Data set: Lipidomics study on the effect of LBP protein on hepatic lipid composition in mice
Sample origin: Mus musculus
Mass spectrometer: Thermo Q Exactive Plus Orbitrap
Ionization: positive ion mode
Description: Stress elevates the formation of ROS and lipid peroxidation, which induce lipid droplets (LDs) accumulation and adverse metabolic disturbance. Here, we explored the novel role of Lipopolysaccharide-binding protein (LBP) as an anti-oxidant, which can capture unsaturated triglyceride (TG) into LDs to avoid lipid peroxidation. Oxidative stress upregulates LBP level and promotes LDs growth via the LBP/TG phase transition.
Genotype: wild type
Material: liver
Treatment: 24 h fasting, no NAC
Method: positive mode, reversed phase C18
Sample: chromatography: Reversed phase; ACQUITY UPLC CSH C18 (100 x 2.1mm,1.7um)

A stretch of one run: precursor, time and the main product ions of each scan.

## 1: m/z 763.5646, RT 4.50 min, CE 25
vs [above 50% of base peak]: 763.5660
m [4-15%]: 184.0731
w [below 4%]: 185.0772; 190.8828; 190.8999; 227.0448; 301.2216; 633.5042; 644.4431; 689.4359

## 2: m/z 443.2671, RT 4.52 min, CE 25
vs [above 50% of base peak]: 341.2354
s [15-50%]: 323.2246; 359.2460; 397.2614; 443.2680
m [4-15%]: 364.2513; 382.2614
w [below 4%]: 383.2838; 415.2718

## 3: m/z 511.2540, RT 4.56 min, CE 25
vs [above 50% of base peak]: 465.2485
s [15-50%]: 198.9883; 301.2203; 381.2961; 391.2115
m [4-15%]: 104.1065; 184.0723; 409.2204; 419.2443; 493.4901

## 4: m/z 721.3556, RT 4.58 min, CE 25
vs [above 50% of base peak]: 721.3550
w [below 4%]: 84.0816; 170.1763; 184.0737; 223.1090; 287.1238; 301.2430; 305.1333

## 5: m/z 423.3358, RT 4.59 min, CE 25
vs [above 50% of base peak]: 423.3361
w [below 4%]: 95.0860; 122.0388; 185.1066; 195.2010; 227.2223; 301.2306; 418.0126

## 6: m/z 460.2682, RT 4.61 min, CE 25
vs [above 50% of base peak]: 119.0854
s [15-50%]: 135.0804
m [4-15%]: 281.1390; 301.2355; 313.2718; 415.2112

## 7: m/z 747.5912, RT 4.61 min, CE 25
vs [above 50% of base peak]: 747.5907
w [below 4%]: 83.0632; 83.0695; 186.8883; 186.9099; 407.2938; 481.3294

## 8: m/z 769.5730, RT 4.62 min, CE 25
vs [above 50% of base peak]: 769.5720
w [below 4%]: 329.2415; 429.2735; 463.3198; 503.3127

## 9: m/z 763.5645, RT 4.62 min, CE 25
vs [above 50% of base peak]: 763.5662
m [4-15%]: 184.0733; 301.2133
w [below 4%]: 124.9150; 167.1427; 168.1067; 197.0556; 252.1912; 301.2536; 333.1399

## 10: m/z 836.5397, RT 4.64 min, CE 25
vs [above 50% of base peak]: 653.4739
s [15-50%]: 184.0729; 777.4631
m [4-15%]: 86.0967; 146.9814; 301.2219; 565.3867; 748.4460
w [below 4%]: 689.3721; 777.6186

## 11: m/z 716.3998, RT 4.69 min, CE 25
vs [above 50% of base peak]: 119.0855
m [4-15%]: 91.0545; 133.0646; 303.1798; 575.5035
w [below 4%]: 129.0551; 417.2267; 431.2286; 687.1006

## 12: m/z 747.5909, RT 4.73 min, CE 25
vs [above 50% of base peak]: 747.5907
w [below 4%]: 83.0631; 83.0692; 184.0731; 186.8877; 186.9084; 301.2232; 407.2925; 481.3286

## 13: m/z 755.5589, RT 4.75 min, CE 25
vs [above 50% of base peak]: 126.0218; 462.2665; 480.2769
s [15-50%]: 337.2514; 355.2620
m [4-15%]: 208.0635; 319.2411; 498.2891
w [below 4%]: 159.1168; 161.1323

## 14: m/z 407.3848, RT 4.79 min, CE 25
vs [above 50% of base peak]: 407.3845
w [below 4%]: 101.8505; 351.3198; 361.3263

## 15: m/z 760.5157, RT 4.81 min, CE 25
vs [above 50% of base peak]: 184.0729
s [15-50%]: 148.0035; 502.2586
m [4-15%]: 86.0969; 395.2545; 484.2487; 520.2693
w [below 4%]: 185.0762

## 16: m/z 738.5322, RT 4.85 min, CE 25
vs [above 50% of base peak]: 126.0218; 462.2663; 480.2768
s [15-50%]: 118.1226; 337.2514; 355.2625
m [4-15%]: 159.1162; 161.1320; 208.0630; 319.2416

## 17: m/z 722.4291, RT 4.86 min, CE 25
vs [above 50% of base peak]: 102.1279

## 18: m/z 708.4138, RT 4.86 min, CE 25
vs [above 50% of base peak]: 88.1124

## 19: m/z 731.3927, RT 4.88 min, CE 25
vs [above 50% of base peak]: 111.0917

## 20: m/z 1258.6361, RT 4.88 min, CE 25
vs [above 50% of base peak]: 621.3099
s [15-50%]: 509.1842; 565.2463
m [4-15%]: 271.2055; 279.1134; 335.1758; 453.1214
w [below 4%]: 223.0517

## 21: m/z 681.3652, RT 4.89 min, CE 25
vs [above 50% of base peak]: 622.3126
s [15-50%]: 496.2683; 509.1826; 552.3277; 608.3953; 621.3072; 664.4526
m [4-15%]: 227.1984; 510.1871; 566.2474

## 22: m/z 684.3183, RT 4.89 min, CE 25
vs [above 50% of base peak]: 643.2916
m [4-15%]: 301.2248; 359.0271; 429.0872
w [below 4%]: 355.0681

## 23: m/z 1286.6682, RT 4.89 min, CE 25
vs [above 50% of base peak]: 621.3094
m [4-15%]: 335.1778; 509.1845; 565.2465; 666.3663

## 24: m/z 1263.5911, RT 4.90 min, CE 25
vs [above 50% of base peak]: 643.2909
m [4-15%]: 684.3200

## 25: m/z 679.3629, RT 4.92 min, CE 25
vs [above 50% of base peak]: 184.0728
s [15-50%]: 144.9216; 227.2032; 227.2258; 229.9704; 301.2197; 534.3214
m [4-15%]: 124.0571; 185.1713; 527.8531

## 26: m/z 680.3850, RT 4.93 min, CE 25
vs [above 50% of base peak]: 621.3097
s [15-50%]: 495.2652; 509.1852; 551.3272; 607.3922; 663.4556
m [4-15%]: 184.0734; 301.2237; 335.1755; 565.2443

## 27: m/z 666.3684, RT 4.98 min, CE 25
vs [above 50% of base peak]: 621.3095
s [15-50%]: 509.1839
m [4-15%]: 271.2052; 279.1142; 335.1763; 433.1523; 453.1223; 565.2464

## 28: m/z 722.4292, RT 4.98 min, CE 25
vs [above 50% of base peak]: 102.1279

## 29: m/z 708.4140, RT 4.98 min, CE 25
vs [above 50% of base peak]: 88.1124

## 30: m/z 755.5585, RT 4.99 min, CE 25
vs [above 50% of base peak]: 126.0218; 462.2660; 480.2768
s [15-50%]: 337.2518; 355.2628
m [4-15%]: 184.0722; 301.2194; 319.2397; 480.2026; 498.2846

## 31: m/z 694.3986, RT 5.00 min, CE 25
vs [above 50% of base peak]: 621.3109
s [15-50%]: 301.2228; 509.1859
m [4-15%]: 119.0216; 278.0890

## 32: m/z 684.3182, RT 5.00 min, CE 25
vs [above 50% of base peak]: 643.2916
m [4-15%]: 226.7702; 355.0687; 359.0274; 429.0869
w [below 4%]: 301.2321; 684.3165

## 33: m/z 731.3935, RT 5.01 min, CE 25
vs [above 50% of base peak]: 111.0918
w [below 4%]: 184.0731; 301.2142

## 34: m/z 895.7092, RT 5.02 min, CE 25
vs [above 50% of base peak]: 102.0606; 184.0729; 319.2232; 327.7155; 420.9070; 482.1164; 598.4884; 610.6701

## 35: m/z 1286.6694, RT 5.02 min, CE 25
vs [above 50% of base peak]: 621.3090
m [4-15%]: 301.2159; 509.1833; 565.2482; 621.1953; 666.3652
w [below 4%]: 335.1798

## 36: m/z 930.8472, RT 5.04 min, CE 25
vs [above 50% of base peak]: 184.0730; 301.2255
s [15-50%]: 79.9002; 79.9547; 166.0862; 348.9229; 603.5322

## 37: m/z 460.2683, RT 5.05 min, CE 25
vs [above 50% of base peak]: 119.0855
s [15-50%]: 135.0804
m [4-15%]: 281.1377; 415.2089
w [below 4%]: 147.0651

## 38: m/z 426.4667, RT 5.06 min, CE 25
vs [above 50% of base peak]: 426.4658
w [below 4%]: 85.0286; 95.0493

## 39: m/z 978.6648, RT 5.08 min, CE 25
vs [above 50% of base peak]: 259.1680
s [15-50%]: 184.0732; 301.2106; 301.2420
m [4-15%]: 77.9221; 77.9363; 168.0633; 294.0705; 752.3563

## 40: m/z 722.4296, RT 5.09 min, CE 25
vs [above 50% of base peak]: 102.1279

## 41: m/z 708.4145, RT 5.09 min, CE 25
vs [above 50% of base peak]: 88.1124

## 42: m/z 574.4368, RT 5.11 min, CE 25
vs [above 50% of base peak]: 102.1278

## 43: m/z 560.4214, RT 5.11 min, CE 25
vs [above 50% of base peak]: 88.1123

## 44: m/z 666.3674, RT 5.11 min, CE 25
vs [above 50% of base peak]: 621.3090
s [15-50%]: 509.1838
m [4-15%]: 279.1136; 335.1758; 433.1530; 453.1207; 565.2456
w [below 4%]: 271.2044

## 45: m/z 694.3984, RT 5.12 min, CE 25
vs [above 50% of base peak]: 301.2273; 575.4994; 621.3031
s [15-50%]: 621.7458

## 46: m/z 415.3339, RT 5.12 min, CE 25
vs [above 50% of base peak]: 119.0854; 149.0739; 338.3041
s [15-50%]: 415.3336
m [4-15%]: 102.0374; 131.0636; 132.0476; 267.2674; 296.2943
w [below 4%]: 114.0368

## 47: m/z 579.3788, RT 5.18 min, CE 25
vs [above 50% of base peak]: 579.3787
w [below 4%]: 144.8386; 449.3167; 561.3674

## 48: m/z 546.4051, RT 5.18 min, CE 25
vs [above 50% of base peak]: 104.1072; 184.0729; 416.3372; 487.2779; 528.3882
s [15-50%]: 149.0746; 227.2498; 301.2121; 338.3060; 339.3094

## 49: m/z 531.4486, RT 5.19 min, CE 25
vs [above 50% of base peak]: 194.1147

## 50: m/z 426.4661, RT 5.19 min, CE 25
vs [above 50% of base peak]: 426.4656
w [below 4%]: 85.0285; 168.0598; 227.0027; 227.0258; 301.2317; 339.8546

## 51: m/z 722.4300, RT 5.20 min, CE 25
vs [above 50% of base peak]: 102.1279

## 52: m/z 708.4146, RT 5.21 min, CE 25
vs [above 50% of base peak]: 88.1124
m [4-15%]: 495.2642; 551.3262; 607.3892; 663.4525

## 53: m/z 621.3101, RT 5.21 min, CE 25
vs [above 50% of base peak]: 509.1841; 621.3062
s [15-50%]: 223.0511; 271.2048; 279.1136; 335.1759; 433.1530; 453.1213; 565.2458
m [4-15%]: 215.1425

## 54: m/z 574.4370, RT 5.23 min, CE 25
vs [above 50% of base peak]: 102.1278

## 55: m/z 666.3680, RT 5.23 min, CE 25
vs [above 50% of base peak]: 621.3090
s [15-50%]: 509.1841
m [4-15%]: 279.1139; 335.1758; 433.1529; 453.1198; 565.2455
w [below 4%]: 223.0509; 271.2047

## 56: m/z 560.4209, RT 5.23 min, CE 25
vs [above 50% of base peak]: 88.1123

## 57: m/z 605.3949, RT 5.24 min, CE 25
vs [above 50% of base peak]: 605.3941
w [below 4%]: 301.2151; 475.3321; 531.3176; 587.3799

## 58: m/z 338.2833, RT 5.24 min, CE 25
vs [above 50% of base peak]: 338.2830
m [4-15%]: 97.1015; 321.3146
w [below 4%]: 83.0862; 95.0854; 109.1015; 111.1167; 227.9426; 282.2790; 303.3037

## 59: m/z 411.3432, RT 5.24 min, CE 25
vs [above 50% of base peak]: 411.3440
w [below 4%]: 155.0098; 228.1324; 284.1891; 324.9265

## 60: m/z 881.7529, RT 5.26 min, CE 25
vs [above 50% of base peak]: 881.7529
m [4-15%]: 599.4999; 625.5131
w [below 4%]: 97.9700; 184.0736; 228.1572; 301.2269; 577.5182; 603.5355; 698.5042

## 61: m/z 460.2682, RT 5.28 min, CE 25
vs [above 50% of base peak]: 119.0855
s [15-50%]: 135.0803
m [4-15%]: 226.7753; 281.1374; 415.2094
w [below 4%]: 301.2361; 425.3295

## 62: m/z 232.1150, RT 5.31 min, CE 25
vs [above 50% of base peak]: 232.1148
w [below 4%]: 173.0806; 183.2218

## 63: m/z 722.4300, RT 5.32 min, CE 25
vs [above 50% of base peak]: 102.1279

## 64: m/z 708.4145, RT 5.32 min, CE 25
vs [above 50% of base peak]: 88.1124
s [15-50%]: 551.3249; 607.3898
m [4-15%]: 301.2393; 495.2658; 663.4528

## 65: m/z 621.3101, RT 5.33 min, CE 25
vs [above 50% of base peak]: 509.1843; 621.3053
s [15-50%]: 223.0514; 271.2056; 279.1131; 335.1756; 433.1518; 453.1206; 565.2473
m [4-15%]: 215.1411

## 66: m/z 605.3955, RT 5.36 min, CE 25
vs [above 50% of base peak]: 605.3934
m [4-15%]: 301.2234
w [below 4%]: 264.2699; 363.9867; 381.1768; 594.3905

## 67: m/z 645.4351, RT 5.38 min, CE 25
vs [above 50% of base peak]: 645.4324
m [4-15%]: 287.2359
w [below 4%]: 133.0853; 135.0419; 228.1602; 277.1397; 301.2144; 341.3039; 405.2946; 477.3159

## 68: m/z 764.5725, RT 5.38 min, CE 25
vs [above 50% of base peak]: 102.1279
m [4-15%]: 184.0733; 228.8655; 623.5040
w [below 4%]: 234.7309; 575.5000

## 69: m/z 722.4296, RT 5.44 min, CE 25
vs [above 50% of base peak]: 102.1278

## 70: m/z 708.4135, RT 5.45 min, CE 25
vs [above 50% of base peak]: 88.1123
s [15-50%]: 495.2639; 551.3271; 607.3904
m [4-15%]: 227.9005; 663.4506

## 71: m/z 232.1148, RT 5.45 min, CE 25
vs [above 50% of base peak]: 232.1146
w [below 4%]: 92.0817; 119.0879; 173.0803

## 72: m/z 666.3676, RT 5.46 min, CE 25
vs [above 50% of base peak]: 621.3092
s [15-50%]: 509.1833
m [4-15%]: 279.1143; 301.2305; 335.1760; 433.1523; 453.1189; 565.2458
w [below 4%]: 271.2057

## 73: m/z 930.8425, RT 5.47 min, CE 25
vs [above 50% of base peak]: 293.2105; 301.2374; 603.5302; 631.5702
s [15-50%]: 95.0858; 102.1280; 184.0721; 191.8662; 707.2225; 767.5261

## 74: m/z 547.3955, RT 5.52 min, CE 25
vs [above 50% of base peak]: 547.3953
s [15-50%]: 211.1299
m [4-15%]: 337.2722
w [below 4%]: 109.1012; 184.0726; 186.8080; 301.2431; 359.2519; 488.2792; 506.9244

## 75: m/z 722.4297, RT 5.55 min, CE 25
vs [above 50% of base peak]: 102.1279
w [below 4%]: 301.2287

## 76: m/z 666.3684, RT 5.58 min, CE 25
vs [above 50% of base peak]: 621.3096
s [15-50%]: 509.1843
m [4-15%]: 271.2036; 279.1139; 301.2394; 335.1750; 433.1520; 453.1203; 565.2490
w [below 4%]: 621.1916

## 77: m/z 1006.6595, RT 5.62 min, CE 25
vs [above 50% of base peak]: 321.1320; 377.1955; 415.1738; 469.1833; 471.2366; 487.1950; 599.3191; 635.2484; 653.2595; 691.3136

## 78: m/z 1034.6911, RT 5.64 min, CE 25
vs [above 50% of base peak]: 1034.6910
s [15-50%]: 103.9772; 153.0073; 159.8840; 243.2382; 259.1650; 301.2137; 326.0803; 367.2743; 969.7190

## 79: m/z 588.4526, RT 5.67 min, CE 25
vs [above 50% of base peak]: 102.1279

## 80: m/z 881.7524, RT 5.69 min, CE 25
vs [above 50% of base peak]: 881.7529
m [4-15%]: 184.0734; 577.5222; 599.5032; 625.5130
w [below 4%]: 97.9697; 578.5251; 579.5284; 603.5347; 813.4666

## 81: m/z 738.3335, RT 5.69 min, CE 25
vs [above 50% of base peak]: 738.3345
s [15-50%]: 212.0468; 279.1137; 330.0905
m [4-15%]: 102.1280; 223.0521; 241.0624; 268.1089; 297.1238; 324.1723

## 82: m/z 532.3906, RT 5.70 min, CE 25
vs [above 50% of base peak]: 375.2080; 431.2702; 487.3320
m [4-15%]: 226.9918; 251.1982; 301.2385; 319.1443; 487.4051
w [below 4%]: 301.2074; 532.3843

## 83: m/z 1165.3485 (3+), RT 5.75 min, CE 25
vs [above 50% of base peak]: 120.0807; 454.1785; 567.2622; 794.3903; 1131.1790; 1187.7244
s [15-50%]: 307.1106; 1081.6415; 1131.6755; 1188.2164

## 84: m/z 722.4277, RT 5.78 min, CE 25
vs [above 50% of base peak]: 102.1279
m [4-15%]: 386.2357; 419.2183; 420.2257
w [below 4%]: 184.0723; 227.0039; 301.2239

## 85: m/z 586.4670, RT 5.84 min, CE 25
vs [above 50% of base peak]: 586.4664
s [15-50%]: 284.2939

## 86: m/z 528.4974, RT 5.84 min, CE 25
vs [above 50% of base peak]: 528.4973
s [15-50%]: 272.2573; 283.2624
m [4-15%]: 200.2001
w [below 4%]: 132.1186; 191.0318; 301.2086; 301.2463; 387.2820; 466.4575

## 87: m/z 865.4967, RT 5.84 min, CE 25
vs [above 50% of base peak]: 407.2545; 481.2313; 505.2310
s [15-50%]: 120.9659; 184.0728; 361.2720; 383.2543; 385.2725
m [4-15%]: 682.5082; 806.5004

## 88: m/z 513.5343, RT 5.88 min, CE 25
vs [above 50% of base peak]: 256.2626; 284.2938
s [15-50%]: 513.5344

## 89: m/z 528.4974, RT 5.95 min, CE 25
vs [above 50% of base peak]: 528.4972
s [15-50%]: 244.2265; 311.2933
w [below 4%]: 132.1183; 163.1110; 262.2364; 272.2583; 283.2625; 387.2863; 466.4623

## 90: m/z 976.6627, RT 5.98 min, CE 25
vs [above 50% of base peak]: 156.9798; 184.0730; 301.2115
s [15-50%]: 115.1465; 144.9097

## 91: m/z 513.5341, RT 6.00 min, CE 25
vs [above 50% of base peak]: 256.2627; 284.2938; 513.5342
s [15-50%]: 228.2316; 312.3251

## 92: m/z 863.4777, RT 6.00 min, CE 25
vs [above 50% of base peak]: 863.4777
m [4-15%]: 461.2032; 479.2130; 509.2027; 527.2136
w [below 4%]: 95.9393; 124.9376; 176.9918; 680.4885; 804.4785

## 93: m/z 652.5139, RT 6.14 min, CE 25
vs [above 50% of base peak]: 89.0597; 102.1281; 109.1009; 165.1266; 184.0730; 227.8861; 227.9068

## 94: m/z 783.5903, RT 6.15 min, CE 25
vs [above 50% of base peak]: 126.0217; 462.2659; 480.2766
s [15-50%]: 184.0729; 337.2512; 355.2616
m [4-15%]: 161.1326; 185.0766; 319.2407; 498.2854

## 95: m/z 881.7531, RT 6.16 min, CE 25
vs [above 50% of base peak]: 881.7527
m [4-15%]: 184.0724; 577.5181; 599.5057; 625.5146
w [below 4%]: 97.9696; 597.4932; 601.5099; 603.5383; 813.5413

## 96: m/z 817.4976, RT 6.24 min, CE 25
vs [above 50% of base peak]: 457.2316; 481.2313
s [15-50%]: 120.9660; 184.0728; 337.2725; 359.2556; 361.2714; 383.2541
m [4-15%]: 185.0759; 195.0024

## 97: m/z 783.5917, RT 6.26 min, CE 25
vs [above 50% of base peak]: 184.0729
s [15-50%]: 126.0219; 462.2662; 480.2763
m [4-15%]: 86.0968; 185.0762; 228.2494; 319.2441; 337.2500; 355.2617

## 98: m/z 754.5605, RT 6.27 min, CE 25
vs [above 50% of base peak]: 102.1279
m [4-15%]: 184.0728

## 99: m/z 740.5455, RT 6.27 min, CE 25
vs [above 50% of base peak]: 88.1124
w [below 4%]: 599.5014

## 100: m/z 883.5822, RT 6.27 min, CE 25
vs [above 50% of base peak]: 883.5815
w [below 4%]: 88.1122; 184.0732; 220.8836; 220.9107; 301.2219; 753.5188; 865.5740
